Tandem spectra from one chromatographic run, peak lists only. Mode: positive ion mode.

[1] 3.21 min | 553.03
m/z & I(rel) \\
196.68 & 6 \\
225.66 & 4 \\
226.65 & 6 \\
243.84 & 93 \\
304.65 & 10 \\
310.03 & 4 \\
342.91 & 52 \\
371.72 & 7 \\
406.96 & 6 \\
478.70 & 6 \\
517.98 & 5 \\
529.44 & 14 \\
532.64 & 12 \\
536.13 & 11 \\
553.05 & 100 \\

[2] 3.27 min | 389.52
m/z & I(rel) \\
166.62 & 6 \\
168.72 & 5 \\
196.72 & 26 \\
210.76 & 29 \\
293.24 & 5 \\
309.80 & 28 \\
324.16 & 35 \\
333.12 & 100 \\
365.75 & 5 \\
380.43 & 29 \\
381.05 & 7 \\

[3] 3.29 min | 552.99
m/z & I(rel) \\
196.63 & 4 \\
243.83 & 100 \\
309.83 & 6 \\
342.84 & 56 \\
372.55 & 7 \\
406.84 & 19 \\
440.14 & 8 \\
456.06 & 7 \\
463.24 & 7 \\
481.35 & 10 \\
509.98 & 7 \\
523.56 & 5 \\
525.29 & 11 \\
534.90 & 9 \\
536.13 & 9 \\
553.13 & 70 \\

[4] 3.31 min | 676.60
m/z & I(rel) \\
499.73 & 8 \\
513.16 & 4 \\
604.85 & 9 \\
611.80 & 100 \\
612.53 & 24 \\
643.65 & 9 \\
655.42 & 11 \\
666.85 & 30 \\
667.56 & 14 \\

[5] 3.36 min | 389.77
m/z & I(rel) \\
196.77 & 10 \\
197.75 & 8 \\
210.68 & 11 \\
240.62 & 6 \\
279.05 & 4 \\
284.84 & 10 \\
309.95 & 11 \\
324.05 & 27 \\
326.52 & 4 \\
333.11 & 100 \\
380.55 & 83 \\

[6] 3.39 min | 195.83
m/z & I(rel) \\
119.87 & 26 \\
132.59 & 13 \\
163.57 & 100 \\
167.40 & 8 \\
178.12 & 6 \\
178.78 & 15 \\
181.32 & 62 \\
187.29 & 7 \\
195.71 & 10 \\

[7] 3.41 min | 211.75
m/z & I(rel) \\
68.61 & 9 \\
69.78 & 5 \\
78.94 & 4 \\
106.84 & 10 \\
127.84 & 4 \\
148.85 & 100 \\
149.91 & 25 \\
166.92 & 20 \\
175.78 & 5 \\
176.72 & 7 \\
192.82 & 8 \\
194.56 & 12 \\
209.71 & 4 \\
211.73 & 17 \\

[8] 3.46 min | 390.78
m/z & I(rel) \\
148.87 & 100 \\
166.73 & 54 \\
210.77 & 7 \\
260.39 & 15 \\
278.64 & 88 \\
309.78 & 7 \\
333.39 & 14 \\
380.66 & 53 \\
381.50 & 6 \\

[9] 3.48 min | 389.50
m/z & I(rel) \\
182.59 & 4 \\
196.65 & 19 \\
210.67 & 19 \\
309.92 & 13 \\
324.09 & 19 \\
333.17 & 100 \\
334.17 & 5 \\
367.54 & 8 \\
371.68 & 5 \\
380.21 & 8 \\
380.99 & 7 \\

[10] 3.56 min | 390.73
m/z & I(rel) \\
112.53 & 4 \\
148.88 & 100 \\
166.70 & 46 \\
260.43 & 21 \\
277.90 & 7 \\
278.66 & 54 \\
333.25 & 14 \\
380.63 & 33 \\

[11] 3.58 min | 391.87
m/z & I(rel) \\
112.47 & 7 \\
148.89 & 89 \\
166.68 & 53 \\
260.38 & 37 \\
278.67 & 100 \\
279.66 & 7 \\

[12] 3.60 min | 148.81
m/z & I(rel) \\
102.76 & 4 \\
104.39 & 5 \\
113.52 & 9 \\
116.49 & 73 \\
120.70 & 9 \\
129.82 & 25 \\
130.93 & 6 \\
131.77 & 6 \\
133.91 & 20 \\
134.57 & 80 \\
138.34 & 21 \\
148.96 & 100 \\

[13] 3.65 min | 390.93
m/z & I(rel) \\
112.53 & 4 \\
148.87 & 100 \\
166.66 & 58 \\
259.83 & 11 \\
260.53 & 18 \\
278.64 & 77 \\
380.85 & 7 \\

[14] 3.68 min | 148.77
m/z & I(rel) \\
86.56 & 4 \\
105.27 & 9 \\
106.69 & 4 \\
115.57 & 13 \\
116.54 & 100 \\
120.71 & 26 \\
128.75 & 7 \\
129.70 & 6 \\
130.58 & 22 \\
133.65 & 18 \\
134.52 & 38 \\
138.37 & 15 \\
148.84 & 33 \\

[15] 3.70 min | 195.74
m/z & I(rel) \\
83.84 & 8 \\
88.72 & 5 \\
119.86 & 27 \\
162.84 & 9 \\
163.59 & 100 \\
176.66 & 7 \\
177.72 & 6 \\
179.67 & 7 \\
180.64 & 23 \\
181.48 & 72 \\
187.33 & 5 \\

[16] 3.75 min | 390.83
m/z & I(rel) \\
112.60 & 4 \\
148.88 & 100 \\
166.69 & 42 \\
259.75 & 6 \\
260.42 & 11 \\
278.63 & 76 \\
380.77 & 6 \\

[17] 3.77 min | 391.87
m/z & I(rel) \\
148.85 & 88 \\
149.92 & 7 \\
166.67 & 44 \\
259.66 & 8 \\
260.46 & 33 \\
278.64 & 100 \\
279.73 & 5 \\

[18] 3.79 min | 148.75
m/z & I(rel) \\
104.68 & 5 \\
116.42 & 100 \\
120.78 & 22 \\
129.01 & 5 \\
130.79 & 24 \\
134.46 & 35 \\
148.73 & 39 \\

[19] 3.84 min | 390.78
m/z & I(rel) \\
112.56 & 5 \\
148.85 & 100 \\
166.62 & 56 \\
260.45 & 19 \\
278.65 & 85 \\
380.59 & 4 \\

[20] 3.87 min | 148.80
m/z & I(rel) \\
58.96 & 10 \\
61.81 & 7 \\
104.74 & 7 \\
116.46 & 100 \\
120.73 & 28 \\
129.75 & 6 \\
130.79 & 6 \\
132.89 & 7 \\
134.44 & 36 \\
148.82 & 82 \\

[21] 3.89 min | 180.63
m/z & I(rel) \\
70.68 & 4 \\
82.42 & 10 \\
104.80 & 14 \\
124.60 & 7 \\
133.48 & 17 \\
148.55 & 42 \\
162.69 & 100 \\
165.63 & 9 \\
166.54 & 21 \\
180.90 & 18 \\

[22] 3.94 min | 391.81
m/z & I(rel) \\
148.88 & 85 \\
149.94 & 4 \\
166.68 & 42 \\
259.56 & 9 \\
260.45 & 30 \\
278.62 & 100 \\
279.75 & 4 \\

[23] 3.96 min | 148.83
m/z & I(rel) \\
72.92 & 12 \\
80.90 & 16 \\
100.73 & 7 \\
104.90 & 12 \\
110.80 & 14 \\
111.71 & 4 \\
116.56 & 89 \\
120.63 & 28 \\
129.72 & 13 \\
130.79 & 25 \\
134.37 & 99 \\
138.65 & 31 \\
148.85 & 100 \\

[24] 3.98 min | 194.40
m/z & I(rel) \\
70.00 & 4 \\
150.74 & 12 \\
161.60 & 61 \\
166.79 & 12 \\
176.13 & 4 \\
176.85 & 9 \\
179.51 & 100 \\

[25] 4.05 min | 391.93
m/z & I(rel) \\
112.60 & 7 \\
148.31 & 5 \\
148.91 & 99 \\
149.77 & 7 \\
166.68 & 54 \\
259.87 & 19 \\
260.56 & 18 \\
278.63 & 100 \\
279.66 & 6 \\

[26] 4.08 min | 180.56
m/z & I(rel) \\
96.72 & 10 \\
104.72 & 28 \\
122.79 & 18 \\
134.61 & 4 \\
147.72 & 11 \\
148.74 & 53 \\
150.77 & 16 \\
162.55 & 100 \\
165.73 & 12 \\
180.87 & 55 \\

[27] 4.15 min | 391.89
m/z & I(rel) \\
112.53 & 7 \\
148.88 & 100 \\
149.85 & 4 \\
166.61 & 42 \\
260.00 & 25 \\
260.62 & 20 \\
278.06 & 6 \\
278.69 & 91 \\
279.59 & 6 \\

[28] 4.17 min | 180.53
m/z & I(rel) \\
104.65 & 26 \\
119.79 & 13 \\
120.58 & 11 \\
122.07 & 8 \\
122.77 & 27 \\
134.46 & 29 \\
138.47 & 10 \\
144.60 & 5 \\
147.87 & 5 \\
148.74 & 25 \\
151.97 & 10 \\
152.89 & 5 \\
161.74 & 9 \\
162.64 & 100 \\
163.27 & 7 \\
166.69 & 6 \\
180.15 & 25 \\

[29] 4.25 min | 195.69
m/z & I(rel) \\
70.70 & 5 \\
88.03 & 6 \\
119.79 & 7 \\
120.81 & 6 \\
132.43 & 8 \\
162.56 & 31 \\
163.60 & 100 \\
167.89 & 5 \\
176.88 & 8 \\
177.59 & 5 \\
178.60 & 16 \\
179.74 & 11 \\
181.25 & 70 \\
187.39 & 11 \\

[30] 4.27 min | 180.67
m/z & I(rel) \\
104.76 & 21 \\
122.77 & 21 \\
138.94 & 6 \\
148.56 & 100 \\
152.65 & 17 \\
162.08 & 5 \\
162.76 & 76 \\
166.34 & 50 \\
180.75 & 46 \\

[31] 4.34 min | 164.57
m/z & I(rel) \\
58.56 & 7 \\
104.90 & 46 \\
118.83 & 42 \\
119.85 & 43 \\
120.51 & 9 \\
121.71 & 8 \\
122.69 & 15 \\
131.38 & 15 \\
132.80 & 37 \\
133.64 & 44 \\
134.36 & 21 \\
135.30 & 11 \\
136.60 & 24 \\
145.59 & 7 \\
146.56 & 84 \\
149.41 & 100 \\
150.52 & 60 \\
164.85 & 73 \\

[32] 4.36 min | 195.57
m/z & I(rel) \\
88.81 & 6 \\
119.75 & 7 \\
120.73 & 4 \\
133.21 & 4 \\
148.68 & 5 \\
154.81 & 4 \\
162.48 & 35 \\
163.52 & 97 \\
166.83 & 6 \\
176.71 & 73 \\
178.67 & 10 \\
180.41 & 30 \\
181.42 & 100 \\
191.36 & 7 \\
195.93 & 13 \\

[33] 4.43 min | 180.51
m/z & I(rel) \\
104.74 & 25 \\
105.67 & 8 \\
122.82 & 44 \\
134.81 & 20 \\
144.71 & 11 \\
147.57 & 7 \\
148.80 & 61 \\
151.71 & 5 \\
152.63 & 42 \\
162.71 & 100 \\
166.45 & 37 \\
180.50 & 22 \\

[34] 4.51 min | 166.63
m/z & I(rel) \\
89.95 & 11 \\
104.72 & 100 \\
106.87 & 8 \\
110.70 & 31 \\
120.03 & 6 \\
124.59 & 29 \\
129.49 & 11 \\
134.49 & 13 \\
138.99 & 7 \\
148.71 & 78 \\
152.51 & 55 \\
166.80 & 21 \\

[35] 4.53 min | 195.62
m/z & I(rel) \\
88.47 & 10 \\
131.78 & 17 \\
132.76 & 19 \\
150.94 & 9 \\
160.76 & 5 \\
163.05 & 41 \\
163.76 & 100 \\
164.57 & 8 \\
166.85 & 11 \\
167.88 & 26 \\
170.73 & 7 \\
176.73 & 28 \\
178.43 & 16 \\
179.33 & 4 \\
180.48 & 50 \\
181.39 & 90 \\
187.19 & 11 \\

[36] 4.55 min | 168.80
m/z & I(rel) \\
70.00 & 6 \\
96.93 & 8 \\
106.71 & 15 \\
108.68 & 26 \\
112.71 & 9 \\
122.83 & 18 \\
127.02 & 5 \\
132.58 & 5 \\
136.69 & 12 \\
140.64 & 7 \\
150.67 & 100 \\
151.53 & 14 \\
153.39 & 5 \\
168.98 & 19 \\

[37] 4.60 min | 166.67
m/z & I(rel) \\
74.51 & 7 \\
104.69 & 58 \\
108.54 & 9 \\
122.64 & 13 \\
124.39 & 6 \\
134.63 & 25 \\
138.72 & 20 \\
148.74 & 100 \\
150.55 & 5 \\
152.17 & 32 \\
152.88 & 6 \\
166.65 & 9 \\

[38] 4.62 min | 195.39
m/z & I(rel) \\
88.51 & 18 \\
132.80 & 25 \\
136.55 & 8 \\
138.89 & 25 \\
150.36 & 8 \\
161.45 & 14 \\
162.67 & 100 \\
163.67 & 53 \\
166.80 & 45 \\
176.69 & 85 \\
179.33 & 19 \\
180.31 & 61 \\

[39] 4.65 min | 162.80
m/z & I(rel) \\
54.53 & 9 \\
58.62 & 12 \\
88.61 & 4 \\
100.66 & 8 \\
104.79 & 11 \\
106.77 & 50 \\
116.43 & 13 \\
118.83 & 36 \\
120.59 & 4 \\
126.23 & 8 \\
130.58 & 6 \\
131.32 & 3 \\
133.65 & 9 \\
134.56 & 6 \\
145.06 & 21 \\
147.22 & 11 \\
148.31 & 51 \\
162.93 & 100 \\

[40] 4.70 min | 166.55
m/z & I(rel) \\
82.58 & 16 \\
84.78 & 8 \\
104.87 & 100 \\
120.78 & 19 \\
134.56 & 14 \\
135.67 & 18 \\
137.75 & 13 \\
138.79 & 25 \\
147.60 & 6 \\
148.60 & 84 \\
149.74 & 16 \\
151.42 & 17 \\
152.40 & 62 \\
166.81 & 86 \\

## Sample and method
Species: Pseudomonas aeruginosa
Instrument: LCQ Advantage
Study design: Pseudomonas aeruginosa PA14 was grown with or without the bile acid taurolithocholic acid (TLCA) to see how it alters specialized metabolism. Extracts were separated into fractions A-G and analysed by tandem MS, with media-only and media plus TLCA controls.
Sample: strain: PA14; treatment: taurolithocholic acid (TLCA)
Title: Biofilm inhibitor taurolithocholic acid alters colony morphology, specialized metabolism, and virulence of Pseudomonas aeruginosa
MassIVE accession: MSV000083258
